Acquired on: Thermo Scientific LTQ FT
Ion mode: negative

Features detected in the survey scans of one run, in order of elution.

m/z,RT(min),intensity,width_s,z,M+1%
365.182,19.55,3.5e3,12,-,-
777.223,19.55,2.5e3,14,-,-
515.139,19.58,2.0e4,16,1,24
437.122,19.58,8.7e3,14,-,-
750.257,19.58,5.7e3,12,1,43
583.127,19.58,4.4e3,18,-,-
689.104,19.58,4.4e3,14,-,-
967.489,19.58,3.4e3,64,1,62
505.109,19.58,2.3e3,7,-,-
1145.623,19.58,2.1e3,14,-,-
483.070,19.58,2.0e3,12,-,-
595.041,19.61,1.4e4,77,-,-
668.254,19.61,2.4e3,63,-,-
268.962,19.61,2.1e3,449,-,-
691.103,19.61,2.0e3,14,-,-
363.142,19.61,1.8e3,14,-,-
576.059,19.64,4.4e3,71,-,-
489.064,19.70,6.6e3,75,1,32
567.194,19.70,6.6e3,59,-,-
483.047,19.70,6.1e3,73,-,-
219.966,19.74,2.4e3,8,-,-
724.181,19.77,5.5e3,73,-,-
454.122,19.77,4.1e3,14,-,-
596.044,19.77,3.9e3,82,-,-
1042.648,19.77,2.1e3,262,-,-
663.029,19.80,3.2e3,38,-,-
568.198,19.83,1.9e3,51,-,-
635.182,19.87,1.9e3,44,-,-
335.135,19.94,3.3e3,60,-,-
530.899,19.94,1.8e3,44,-,-
309.119,20.01,4.4e3,21,-,-
522.220,20.01,1.9e3,11,-,-
433.172,20.05,2.8e3,20,-,-
475.146,20.05,2.5e3,13,-,-
866.304,20.05,2.0e3,54,-,-
463.146,20.08,7.7e3,18,-,-
623.185,20.08,3.6e3,38,1,39
729.261,20.08,3.4e3,11,-,-
265.971,20.08,2.3e3,59,-,-
1137.663,20.08,2.2e3,48,-,-
423.061,20.12,1.5e4,13,1,15
611.221,20.12,3.0e3,14,-,-
445.043,20.12,2.7e3,13,-,-
580.263,20.12,2.5e3,27,-,-
1319.656,20.12,2.4e3,77,-,-
515.142,20.12,2.0e3,9,-,-
404.150,20.12,1.8e3,42,-,-
406.209,20.20,3.1e3,14,-,-
681.298,20.20,2.1e3,47,-,-
403.162,20.28,4.1e3,21,1,18
442.926,20.28,4.1e3,568,-,-
661.406,20.28,3.1e3,78,-,-
276.921,20.28,2.6e3,51,-,-
435.188,20.32,3.6e3,16,-,-
1145.624,20.32,1.9e3,23,-,-
472.147,20.32,1.8e3,26,-,-
605.085,20.35,5.6e3,14,-,-
453.102,20.35,5.4e3,14,-,-
607.082,20.35,3.1e3,14,-,-
633.236,20.35,2.9e3,9,-,-
499.108,20.35,2.5e3,11,-,-
571.168,20.35,2.4e3,12,-,-
385.151,20.35,2.1e3,13,-,-
401.146,20.39,1.4e4,22,1,18
385.115,20.39,1.0e4,14,-,-
669.291,20.39,3.2e3,9,-,-
469.134,20.39,2.2e3,21,-,-
421.091,20.39,2.2e3,13,-,-
621.117,20.39,2.0e3,24,-,-
583.205,20.43,9.7e3,12,1,28
537.199,20.43,5.0e3,12,-,-
739.212,20.46,7.1e3,11,1,39
619.021,20.46,3.5e3,22,-,-
225.062,20.49,1.7e4,337,-,-
777.225,20.49,4.1e3,21,-,-
391.044,20.52,4.6e3,14,-,-
771.104,20.52,4.4e3,11,-,-
485.179,20.52,4.3e3,13,-,-
665.025,20.52,4.3e3,20,-,-
491.070,20.52,3.5e3,10,-,-
551.034,20.54,8.1e3,20,-,-
533.152,20.54,8.0e3,16,1,25
743.280,20.54,5.1e3,11,-,-
407.008,20.54,3.1e3,12,-,-
1183.423,20.54,3.1e3,18,-,-
596.200,20.54,3.1e3,12,-,-
531.185,20.54,3.0e3,11,-,-
353.099,20.54,2.5e3,14,-,-
479.035,20.54,2.3e3,23,-,-
447.152,20.54,2.1e3,16,-,-
530.136,20.57,1.5e4,9,2,52
967.489,20.57,1.5e4,16,1,72
755.243,20.57,1.3e4,14,1,35
415.010,20.57,1.2e4,14,-,-
791.138,20.57,9.2e3,11,1,38
315.109,20.57,8.6e3,21,-,-
751.149,20.57,8.1e3,11,-,-
437.042,20.57,6.7e3,14,-,-
461.016,20.57,6.0e3,16,-,-
456.995,20.57,5.6e3,16,-,-
623.200,20.57,5.1e3,11,-,-
768.099,20.57,5.0e3,11,-,-
734.226,20.57,4.6e3,23,-,-
839.276,20.57,4.4e3,9,-,-
833.277,20.57,4.4e3,12,-,-
724.998,20.57,3.5e3,16,-,-
438.066,20.57,3.5e3,16,-,-
463.013,20.57,3.3e3,16,-,-
659.008,20.57,2.9e3,23,-,-
1061.283,20.59,1.8e4,7,1,56
718.176,20.59,1.6e4,9,2,74
769.107,20.59,1.1e4,11,-,-
541.127,20.59,1.1e4,11,2,74
797.154,20.59,1.0e4,12,1,37
435.013,20.59,1.0e4,14,-,-
739.284,20.59,9.2e3,14,1,27
433.015,20.59,9.0e3,16,-,-
577.051,20.59,8.3e3,18,1,39
437.048,20.59,7.7e3,18,-,-
745.141,20.59,7.6e3,11,1,45
663.028,20.59,6.5e3,20,-,-
451.056,20.59,5.7e3,14,-,-
729.669,20.59,5.4e3,7,-,-
657.011,20.59,5.1e3,18,-,-
760.095,20.59,5.0e3,6,-,-
720.210,20.59,3.5e3,13,-,-
895.728,20.59,3.3e3,7,-,-
450.987,20.59,3.2e3,16,-,-
636.978,20.59,2.9e3,20,-,-
395.065,20.59,2.5e3,8,-,-
728.274,20.59,2.4e3,125,-,-
452.985,20.59,2.4e3,14,-,-
505.037,20.59,2.0e3,21,-,-
443.058,20.62,7.0e3,20,-,-
454.997,20.62,6.2e3,16,-,-
452.005,20.62,5.1e3,16,-,-
557.051,20.62,5.1e3,20,-,-
417.008,20.62,4.8e3,16,-,-
599.034,20.62,4.5e3,18,-,-
763.245,20.62,4.0e3,20,-,-
705.169,20.62,3.6e3,9,-,-
482.998,20.62,3.6e3,16,-,-
473.039,20.62,3.3e3,14,-,-
659.163,20.62,3.0e3,11,-,-
449.076,20.62,2.4e3,23,-,-
756.210,20.62,2.1e3,16,-,-
741.263,20.64,1.2e4,20,1,31
634.981,20.64,3.0e3,16,-,-
460.008,20.64,2.8e3,12,-,-
969.490,20.64,2.2e3,16,-,-
726.994,20.64,2.2e3,16,-,-
351.072,20.67,3.9e3,17,-,-
689.232,20.70,3.7e3,10,-,-
242.103,20.70,2.1e3,15,-,-
506.167,20.77,4.5e3,8,-,-
609.205,20.77,3.1e3,10,-,-
460.162,20.77,2.6e3,8,-,-
423.151,20.80,6.9e3,13,-,-
457.100,20.80,2.2e3,13,-,-
559.373,20.80,2.2e3,11,-,-
569.210,20.84,3.6e3,50,1,32
736.278,20.84,2.4e3,18,1,37
403.123,20.88,5.3e3,18,1,22
359.135,20.88,4.6e3,12,-,-
381.141,20.88,4.3e3,14,-,-
609.134,20.88,4.0e3,14,-,-
629.119,20.88,2.8e3,20,-,-
557.102,20.88,2.5e3,16,-,-
684.246,20.88,2.1e3,16,-,-
723.311,20.88,1.9e3,12,-,-
635.183,20.92,8.6e3,12,1,26
741.160,20.92,5.2e3,14,1,43
555.105,20.92,4.1e3,18,-,-
521.189,20.92,3.9e3,12,-,-
557.166,20.92,3.6e3,14,-,-
545.064,20.95,4.3e3,16,-,-
439.086,20.95,3.5e3,16,-,-
547.061,20.95,2.5e3,16,-,-
674.206,20.95,1.9e3,12,-,-
601.148,20.99,5.5e3,16,1,24
495.170,20.99,5.3e3,16,-,-
381.177,20.99,3.1e3,16,-,-
417.154,20.99,2.1e3,14,-,-
669.136,20.99,1.8e3,16,-,-
755.206,21.03,1.8e3,10,-,-
355.104,21.07,1.3e4,51,1,17
401.110,21.07,9.6e3,26,1,19
575.074,21.07,3.9e3,26,1,31
423.092,21.07,3.2e3,19,-,-
385.151,21.07,2.5e3,21,-,-
673.307,21.07,2.1e3,16,-,-
363.166,21.11,5.1e3,17,-,-
536.178,21.11,4.3e3,44,-,-
469.098,21.11,1.9e3,62,-,-
619.189,21.15,2.9e3,14,-,-
623.184,21.19,1.9e4,14,1,23
349.106,21.19,5.3e3,547,-,-
365.182,21.19,4.1e3,16,-,-
577.179,21.19,3.9e3,14,-,-
691.172,21.19,3.6e3,14,-,-
